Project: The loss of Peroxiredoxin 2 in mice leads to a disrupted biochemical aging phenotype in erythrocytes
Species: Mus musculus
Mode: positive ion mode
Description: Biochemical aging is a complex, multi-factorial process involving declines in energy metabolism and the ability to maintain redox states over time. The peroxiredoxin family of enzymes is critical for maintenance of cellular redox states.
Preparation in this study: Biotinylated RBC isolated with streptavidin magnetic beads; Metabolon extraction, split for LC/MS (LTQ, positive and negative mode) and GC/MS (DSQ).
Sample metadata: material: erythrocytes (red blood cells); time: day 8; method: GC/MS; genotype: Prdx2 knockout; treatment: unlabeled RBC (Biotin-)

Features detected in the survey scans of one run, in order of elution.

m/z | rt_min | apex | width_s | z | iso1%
121.1 | 13.36 | 6.5e4 | 1 | - | -
273.2 | 13.36 | 1.9e5 | 1 | - | -
274.2 | 13.36 | 9.4e4 | 2 | - | -
303.8 | 13.36 | 6.8e4 | 2 | - | -
156.2 | 13.37 | 1.5e5 | 1 | - | -
346.2 | 13.37 | 1.4e5 | 2 | 1 | 34
186.1 | 13.37 | 1.0e5 | 2 | - | -
253.1 | 13.37 | 9.3e4 | 2 | - | -
317.0 | 13.37 | 9.2e4 | 1 | - | -
304.2 | 13.37 | 8.3e4 | 1 | 1 | 30
95.7 | 13.37 | 8.0e4 | 2 | - | -
267.1 | 13.37 | 7.6e4 | 3 | - | -
183.2 | 13.37 | 6.4e4 | 1 | - | -
55.2 | 13.37 | 1.2e5 | 2 | - | -
148.2 | 13.37 | 1.1e5 | 2 | - | -
96.2 | 13.37 | 1.1e5 | 2 | - | -
132.1 | 13.37 | 1.1e5 | 1 | - | -
128.2 | 13.37 | 1.1e5 | 1 | - | -
129.1 | 13.37 | 1.1e5 | 2 | - | -
548.3 | 13.37 | 1.0e5 | 1 | 1 | 43
145.4 | 13.37 | 8.5e4 | 3 | - | -
149.1 | 13.37 | 8.2e4 | 3 | - | -
59.2 | 13.37 | 7.7e4 | 3 | - | -
297.3 | 13.37 | 7.1e4 | 1 | - | -
131.0 | 13.37 | 6.8e4 | 2 | - | -
135.1 | 13.37 | 6.8e4 | 1 | - | -
117.0 | 13.37 | 6.7e4 | 2 | - | -
218.2 | 13.37 | 6.3e4 | 2 | - | -
72.2 | 13.38 | 1.9e5 | 3 | - | -
81.2 | 13.38 | 6.4e4 | 2 | - | -
84.1 | 13.38 | 7.1e4 | 1 | - | -
311.3 | 13.39 | 1.9e5 | 4 | - | -
55.5 | 13.39 | 7.6e4 | 2 | - | -
57.1 | 13.40 | 6.3e4 | 4 | - | -
59.2 | 13.42 | 7.0e4 | 2 | - | -
193.2 | 13.43 | 1.0e5 | 2 | - | -
282.1 | 13.43 | 1.1e5 | 4 | - | -
69.2 | 13.44 | 9.4e4 | 2 | - | -
149.1 | 13.44 | 9.3e4 | 3 | - | -
129.4 | 13.44 | 6.8e4 | 2 | - | -
135.1 | 13.44 | 6.8e4 | 2 | - | -
280.4 | 13.45 | 6.3e4 | 3 | - | -
71.2 | 13.45 | 7.1e4 | 1 | - | -
116.9 | 13.45 | 6.6e4 | 3 | - | -
345.3 | 13.46 | 8.5e4 | 2 | - | -
274.3 | 13.46 | 7.1e4 | 1 | - | -
299.2 | 13.47 | 1.5e5 | 7 | - | -
100.1 | 13.47 | 9.6e4 | 1 | - | -
148.1 | 13.47 | 7.8e4 | 4 | - | -
228.2 | 13.47 | 6.8e4 | 1 | - | -
71.8 | 13.47 | 8.2e4 | 2 | - | -
156.2 | 13.47 | 8.1e4 | 2 | - | -
324.9 | 13.47 | 7.4e4 | 4 | - | -
197.3 | 13.47 | 6.3e4 | 1 | - | -
206.0 | 13.48 | 1.3e5 | 2 | - | -
193.2 | 13.48 | 9.1e4 | 2 | - | -
221.0 | 13.48 | 9.3e4 | 2 | - | -
267.1 | 13.49 | 9.5e4 | 2 | - | -
192.2 | 13.49 | 6.5e4 | 2 | - | -
57.2 | 13.49 | 6.5e4 | 1 | - | -
146.8 | 13.49 | 1.6e5 | 2 | - | -
205.3 | 13.49 | 7.8e4 | 3 | - | -
429.2 | 13.49 | 7.8e4 | 2 | - | -
299.8 | 13.49 | 7.6e4 | 1 | - | -
67.0 | 13.50 | 7.3e4 | 1 | - | -
326.9 | 13.50 | 6.7e4 | 4 | - | -
76.3 | 13.50 | 8.1e4 | 2 | - | -
72.1 | 13.51 | 1.0e5 | 1 | - | -
300.2 | 13.51 | 6.8e4 | 2 | - | -
177.1 | 13.51 | 7.5e4 | 1 | - | -
191.1 | 13.53 | 1.3e5 | 5 | - | -
146.1 | 13.53 | 9.0e4 | 3 | - | -
355.0 | 13.54 | 7.5e4 | 2 | - | -
71.0 | 13.54 | 7.2e4 | 3 | - | -
69.1 | 13.54 | 6.6e4 | 1 | - | -
221.2 | 13.55 | 9.7e4 | 4 | - | -
298.9 | 13.55 | 9.5e4 | 2 | - | -
132.6 | 13.55 | 6.5e4 | 3 | - | -
205.0 | 13.55 | 6.4e4 | 2 | - | -
265.1 | 13.56 | 6.6e4 | 4 | - | -
205.5 | 13.56 | 9.8e4 | 4 | - | -
96.0 | 13.57 | 1.2e5 | 5 | - | -
91.0 | 13.57 | 6.5e4 | 3 | - | -
131.2 | 13.57 | 6.3e4 | 3 | - | -
76.7 | 13.58 | 6.7e4 | 3 | - | -
206.3 | 13.59 | 1.4e5 | 7 | - | -
209.1 | 13.60 | 1.5e5 | 1 | - | -
220.9 | 13.60 | 1.4e5 | 1 | - | -
76.0 | 13.61 | 6.5e4 | 1 | - | -
72.4 | 13.62 | 2.4e5 | 4 | - | -
93.1 | 13.62 | 9.8e4 | 2 | - | -
203.3 | 13.62 | 8.3e4 | 2 | - | -
300.2 | 13.62 | 7.3e4 | 2 | - | -
133.2 | 13.62 | 7.2e4 | 1 | - | -
355.1 | 13.63 | 8.6e4 | 5 | - | -
190.2 | 13.63 | 7.3e4 | 1 | - | -
59.2 | 13.63 | 6.7e4 | 1 | - | -
133.0 | 13.63 | 9.1e4 | 1 | - | -
325.1 | 13.63 | 6.7e4 | 5 | - | -
191.2 | 13.64 | 1.2e5 | 3 | - | -
